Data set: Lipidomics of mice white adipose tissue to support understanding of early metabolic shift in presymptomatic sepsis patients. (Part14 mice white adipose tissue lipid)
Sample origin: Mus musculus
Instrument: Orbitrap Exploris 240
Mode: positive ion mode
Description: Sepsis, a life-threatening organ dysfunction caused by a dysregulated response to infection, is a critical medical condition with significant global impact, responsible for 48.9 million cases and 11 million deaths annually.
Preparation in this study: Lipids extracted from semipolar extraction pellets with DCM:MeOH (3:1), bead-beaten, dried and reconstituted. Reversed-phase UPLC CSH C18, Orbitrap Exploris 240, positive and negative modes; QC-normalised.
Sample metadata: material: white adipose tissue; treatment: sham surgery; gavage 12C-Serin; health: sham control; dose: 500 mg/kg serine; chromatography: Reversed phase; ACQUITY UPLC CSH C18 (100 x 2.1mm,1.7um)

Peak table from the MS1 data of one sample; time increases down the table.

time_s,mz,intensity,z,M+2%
101,441.321,3.7e5,1,-
101,381.300,2.9e5,1,-
101,476.358,2.6e5,1,-
101,481.314,2.5e5,1,-
102,504.389,3.2e5,1,-
102,219.174,2.5e5,1,-
103,354.337,1.8e5,1,-
104,523.097,4.5e5,1,34
104,505.087,4.4e5,1,29
104,540.124,3.2e5,1,35
104,568.155,1.8e5,1,43
106,462.313,3.9e5,1,-
106,309.326,2.0e5,1,-
108,464.410,8.1e5,1,-
110,312.362,5.6e5,1,-
110,521.118,2.5e5,1,32
111,300.290,7.3e5,1,-
113,523.097,1.4e6,1,30
113,540.124,3.3e5,1,32
113,392.201,1.9e5,1,-
114,568.155,2.1e5,1,42
114,371.363,1.6e5,-,-
114,540.160,1.8e5,1,32
115,628.499,1.9e5,1,-
116,369.384,2.1e5,1,-
116,524.371,1.3e6,1,6
116,387.311,5.2e5,1,-
116,427.303,4.5e5,1,-
116,450.379,2.0e5,-,-
118,584.473,2.7e5,1,-
119,326.305,5.5e5,-,-
119,540.123,3.1e5,-,-
119,525.095,2.7e5,-,-
120,523.097,8.8e5,-,-
121,569.192,1.7e6,1,-
121,248.059,1.4e6,-,-
121,503.108,1.3e6,1,-
121,581.187,7.3e5,-,-
121,590.061,6.3e5,-,-
122,227.022,1.5e6,-,-
122,225.061,1.3e6,-,-
122,285.010,1.3e6,-,-
122,388.394,1.1e6,-,-
122,268.978,9.5e5,-,-
122,224.128,9.4e5,-,-
122,429.089,8.5e5,-,-
122,267.000,8.4e5,-,-
122,207.033,6.7e5,-,-
122,250.038,6.7e5,-,-
122,229.001,4.7e5,-,-
122,341.055,7.2e5,-,-
122,227.448,6.3e5,-,-
124,574.431,1.9e6,1,-
124,546.400,1.2e6,-,-
124,560.415,5.3e5,-,-
125,742.637,3.2e5,-,-
125,438.379,2.1e5,-,-
126,321.242,4.4e5,-,-
126,568.156,1.9e5,-,-
126,523.097,4.2e5,-,-
126,270.315,4.0e5,-,-
126,598.116,1.8e5,-,-
127,614.143,4.5e5,-,-
127,422.399,2.9e5,-,-
127,616.142,2.4e5,-,-
128,452.395,2.8e5,1,-
128,207.057,2.7e5,-,-
128,222.113,2.1e5,-,-
128,480.157,1.6e5,1,-
128,241.100,2.7e5,-,-
130,742.637,1.9e6,1,13
130,741.640,4.1e5,-,-
130,242.121,1.6e5,-,-
130,401.247,3.3e5,1,-
130,567.176,1.6e5,-,-
131,769.471,4.2e5,1,-
131,729.488,4.0e5,1,-
131,669.548,2.9e5,-,-
131,432.226,2.2e5,-,-
131,430.201,1.8e5,-,-
131,270.279,1.5e5,-,-
132,685.521,1.2e6,1,-
132,735.486,1.1e6,1,32
132,437.194,1.0e6,-,-
132,762.504,8.2e5,1,13
132,706.507,7.7e5,-,-
132,1037.772,7.7e5,1,23
132,798.425,7.4e5,1,14
132,371.240,6.9e5,1,-
132,712.515,6.6e5,-,-
132,704.585,6.4e5,1,-
132,680.535,6.3e5,2,-
132,221.111,6.3e5,-,-
132,797.476,6.2e5,1,20
132,399.259,5.5e5,1,-
132,729.536,4.6e5,1,35
132,685.030,4.4e5,-,-
132,499.189,4.3e5,1,-
132,360.362,4.3e5,-,-
132,331.248,4.2e5,-,-
132,654.332,3.9e5,-,-
132,709.541,3.5e5,-,-
132,663.454,3.1e5,-,-
132,572.437,3.1e5,-,-
132,706.991,3.0e5,-,-
132,570.458,2.8e5,-,-
132,712.590,2.8e5,-,-
132,512.415,2.8e5,1,-
132,528.410,2.7e5,-,-
132,848.516,2.7e5,1,-
132,760.464,2.7e5,1,-
132,304.300,2.6e5,-,-
132,424.363,2.5e5,1,-
132,892.542,2.5e5,1,-
132,556.441,2.4e5,-,-
132,716.438,2.3e5,1,-
132,602.447,2.3e5,-,-
132,600.468,2.3e5,-,-
132,540.447,2.3e5,-,-
132,429.089,2.2e5,-,-
132,688.524,2.1e5,-,-
132,408.368,2.0e5,1,-
132,644.495,2.0e5,-,-
132,672.411,1.9e5,-,-
132,350.255,1.8e5,-,-
132,660.489,1.8e5,-,-
132,433.210,1.8e5,-,-
132,616.463,1.7e5,-,-
132,444.253,1.7e5,-,-
132,584.473,1.7e5,-,-
132,431.208,1.6e5,-,-
132,936.568,1.6e5,-,-
132,820.500,1.6e5,-,-
132,874.784,1.5e5,-,-
132,937.569,1.5e5,-,-
132,331.284,1.3e6,1,-
132,683.544,1.1e6,1,-
132,425.222,5.2e5,1,-
132,447.099,5.0e5,1,32
132,369.241,3.7e5,-,-
132,834.402,2.1e5,-,-
132,813.501,2.1e5,1,-
132,748.995,1.9e5,2,-
132,703.588,1.6e5,-,-
132,348.311,1.6e5,-,-
132,391.342,1.5e5,-,-
133,736.453,3.0e5,-,-
133,651.538,2.9e5,1,-
133,515.161,2.6e5,-,-
133,638.421,2.1e5,1,-
133,791.454,2.0e5,-,-
133,875.472,1.7e5,-,-
133,670.551,1.6e5,-,-
134,483.226,7.8e5,1,-
134,533.280,5.0e5,1,-
134,437.218,1.8e5,-,-
134,203.086,3.5e5,-,-
134,615.143,2.8e5,-,-
134,597.116,2.8e5,-,-
134,236.168,2.7e5,-,-
134,727.599,2.6e5,-,-
134,598.116,1.8e5,-,-
134,599.115,1.6e5,-,-
135,202.078,1.9e6,-,-
135,408.308,7.9e5,1,-
135,715.609,5.8e5,-,-
135,728.624,4.1e5,1,-
135,209.154,2.1e5,-,-
135,226.180,2.0e5,-,-
135,514.154,1.8e5,-,-
135,467.199,1.8e5,-,-
135,375.096,1.7e5,-,-
135,742.636,1.3e6,1,15
135,488.301,8.6e5,-,-
135,415.211,8.6e5,-,-
135,228.196,8.6e5,1,-
135,448.185,7.6e5,1,17
135,476.216,6.5e5,1,-
135,778.673,5.6e5,1,-
135,505.086,5.1e5,1,40
135,741.640,3.1e5,-,-
135,713.610,3.0e5,-,-
135,239.149,2.2e5,-,-
135,211.169,1.9e5,-,-
135,388.254,1.8e5,-,-
135,347.315,1.8e5,-,-
135,582.457,1.6e5,-,-
135,614.484,1.5e5,-,-
136,431.384,8.4e5,1,-
136,459.416,6.9e5,1,-
136,445.400,5.1e5,1,-
136,484.417,2.7e5,-,-
136,424.283,2.7e5,-,-
136,250.178,2.2e5,-,-
136,283.175,1.8e5,-,-
136,579.427,1.7e5,-,-
136,228.105,1.6e5,-,-
137,690.141,8.1e5,1,48
137,568.156,4.4e5,1,33
137,718.172,3.0e5,1,42
137,314.342,2.3e5,-,-
137,704.193,1.5e5,-,-
138,540.124,1.1e6,1,38
138,523.097,9.7e5,1,32
141,725.278,3.4e5,-,-
141,424.415,7.6e5,1,-
141,874.483,2.1e5,1,-
143,519.139,1.0e6,1,33
143,463.131,4.0e5,-,-
143,480.157,2.9e5,1,27
143,547.083,1.8e5,1,-
143,704.191,4.2e5,1,49
143,500.396,1.6e5,-,-
144,466.426,9.6e5,1,-
144,691.530,2.8e5,1,-
144,707.504,2.1e5,1,-
144,713.511,2.1e5,1,-
145,394.217,1.4e6,1,4
145,449.152,1.3e6,1,-
145,214.918,1.1e6,-,-
145,943.715,1.0e6,1,20
145,683.388,1.0e6,1,20
145,984.609,9.0e5,1,26
145,371.240,8.0e5,1,-
145,764.426,7.5e5,1,13
145,210.110,7.4e5,1,-
145,319.194,6.7e5,1,-
145,750.374,6.5e5,-,-
145,751.375,5.3e5,1,-
145,465.125,4.8e5,1,82
145,530.191,4.5e5,1,-
145,959.689,4.0e5,1,29
145,667.410,3.8e5,1,-
145,699.360,3.8e5,1,80
145,1000.583,3.7e5,1,30
145,405.155,3.6e5,1,41
145,353.266,3.4e5,-,-
145,597.116,3.4e5,1,28
145,517.140,3.4e5,1,-
145,455.169,3.2e5,1,-
145,451.185,3.1e5,1,-
145,693.426,2.8e5,-,-
145,335.167,2.8e5,1,-
145,1047.582,2.6e5,1,-
145,998.661,2.5e5,1,-
145,917.623,2.4e5,1,-
145,942.718,2.4e5,-,-
145,682.388,2.4e5,-,-
145,334.159,2.4e5,-,-
145,467.163,2.4e5,-,-
145,755.399,2.3e5,1,-
145,524.175,2.3e5,1,-
145,579.107,2.2e5,1,28
145,1046.580,2.2e5,-,-
145,274.274,2.2e5,-,-
145,1234.818,2.1e5,1,-
145,464.130,2.1e5,-,-
145,767.348,2.1e5,1,40
145,403.155,2.0e5,-,-
145,766.349,1.9e5,-,-
145,689.404,1.8e5,1,-
145,705.378,1.8e5,-,-
145,813.345,1.8e5,1,-
145,780.399,1.8e5,-,-
145,493.233,1.7e5,-,-
145,927.659,1.7e5,1,-
145,433.175,1.6e5,-,-
145,978.593,1.6e5,1,55
145,826.397,1.5e5,-,-
145,274.975,1.5e5,-,-
145,387.182,6.8e5,1,-
145,337.167,5.3e5,1,38
145,255.944,5.1e5,-,-
145,232.928,5.1e5,-,-
145,969.731,4.6e5,1,-
145,758.409,3.6e5,1,-
145,236.168,3.4e5,-,-
145,1218.844,3.3e5,1,42
145,379.282,2.7e5,-,-
145,331.248,2.6e5,-,-
145,467.205,2.4e5,-,-
145,645.503,2.3e5,-,-
145,717.546,2.2e5,1,-
145,599.434,2.0e5,1,-
145,916.621,1.8e5,-,-
145,733.518,1.8e5,1,31
145,654.332,1.7e5,1,-
145,754.405,1.6e5,-,-
145,739.527,1.6e5,1,-
145,985.704,1.6e5,1,39
145,469.120,1.5e5,-,-
146,690.141,2.0e6,1,50
146,342.161,1.7e5,-,-
147,447.099,1.3e6,1,25
147,537.149,7.8e5,1,-
147,424.282,4.7e5,1,-
147,408.309,4.6e5,1,-
147,299.062,3.2e5,1,-
147,718.172,2.0e5,1,47
147,221.175,1.9e5,-,-
147,266.173,1.8e5,-,-
147,357.050,1.6e5,-,-
147,526.410,4.8e5,1,-
147,531.366,4.4e5,1,-
147,250.178,3.5e5,-,-
147,547.340,2.2e5,1,-
147,226.180,2.0e5,-,-
147,698.520,1.9e5,1,-
148,228.196,7.9e5,1,-
148,582.207,6.8e5,1,38
148,484.436,6.1e5,1,-
148,445.400,3.8e5,1,-
148,244.191,3.0e5,-,-
149,431.384,9.3e5,1,-
149,459.416,6.3e5,1,-
149,554.443,3.7e5,1,-
151,704.190,1.9e5,-,-
153,421.195,2.8e5,1,-
154,597.116,2.4e5,1,41
155,614.143,3.1e5,1,46
157,469.081,1.1e6,1,25
157,447.099,8.8e5,1,23
157,464.126,4.3e5,1,26
157,485.055,3.3e5,1,39
157,547.402,1.4e6,1,9
157,474.313,6.9e5,1,-
157,429.089,6.6e5,1,23
157,519.371,4.4e5,1,-
160,340.394,1.4e6,1,4
160,519.139,3.0e5,1,30
161,410.399,1.8e6,1,4
163,328.321,5.2e5,1,-
165,454.425,3.0e5,1,-
165,530.376,4.3e5,1,-
165,457.287,2.1e5,1,-
170,421.195,2.0e5,1,-
170,415.342,3.5e5,1,-
170,455.334,3.2e5,1,-
174,295.300,2.4e5,-,-
177,655.205,1.7e6,-,-
177,285.010,1.4e6,-,-
177,227.022,1.3e6,-,-
177,227.451,1.3e6,-,-
177,673.205,1.0e6,-,-
178,630.261,1.7e6,-,-
178,268.978,1.4e6,-,-
178,248.059,1.2e6,-,-
178,207.033,1.1e6,-,-
178,359.029,1.0e6,-,-
178,672.205,1.1e6,-,-
178,577.125,8.1e5,-,-
181,468.358,2.5e5,-,-
181,765.160,2.4e5,-,-
182,770.667,3.4e5,-,-
183,312.362,1.2e6,1,-
183,742.637,6.9e5,1,-
183,511.255,2.9e5,-,-
183,783.664,2.4e5,-,-
183,288.922,2.0e5,-,-
183,560.385,1.9e5,-,-
183,761.482,1.7e5,-,-
183,427.290,1.7e5,-,-
183,350.892,1.5e5,-,-
183,763.566,1.7e6,1,19
183,443.268,1.5e6,1,-
183,614.141,1.4e6,-,-
183,746.595,1.3e6,-,-
183,588.418,1.1e6,1,9
183,515.329,1.1e6,1,9
183,790.558,5.0e5,1,-
183,762.569,3.9e5,-,-
183,331.248,3.4e5,-,-
183,832.570,2.9e5,-,-
183,806.552,2.9e5,1,-
183,236.168,2.8e5,-,-
183,579.105,2.7e5,1,-
183,617.141,2.5e5,1,-
183,500.175,2.0e5,-,-
183,537.310,1.8e5,-,-
183,597.117,1.8e5,-,-
183,258.097,1.7e5,-,-
184,214.918,9.5e5,-,-
184,411.243,5.5e5,1,-
184,232.928,4.5e5,-,-
184,210.110,4.2e5,-,-
184,255.944,4.1e5,-,-
184,506.191,3.5e5,-,-
184,758.436,3.0e5,-,-
184,548.202,2.2e5,-,-
184,493.140,2.1e5,-,-
184,469.232,1.8e5,-,-
184,274.975,1.7e5,-,-
185,716.433,3.0e5,1,-
185,659.481,2.4e5,-,-
185,425.152,2.4e5,-,-
185,430.274,2.3e5,-,-
185,702.374,1.9e5,-,-
185,597.505,1.8e5,-,-
185,466.179,1.7e5,-,-
185,282.905,2.9e5,-,-
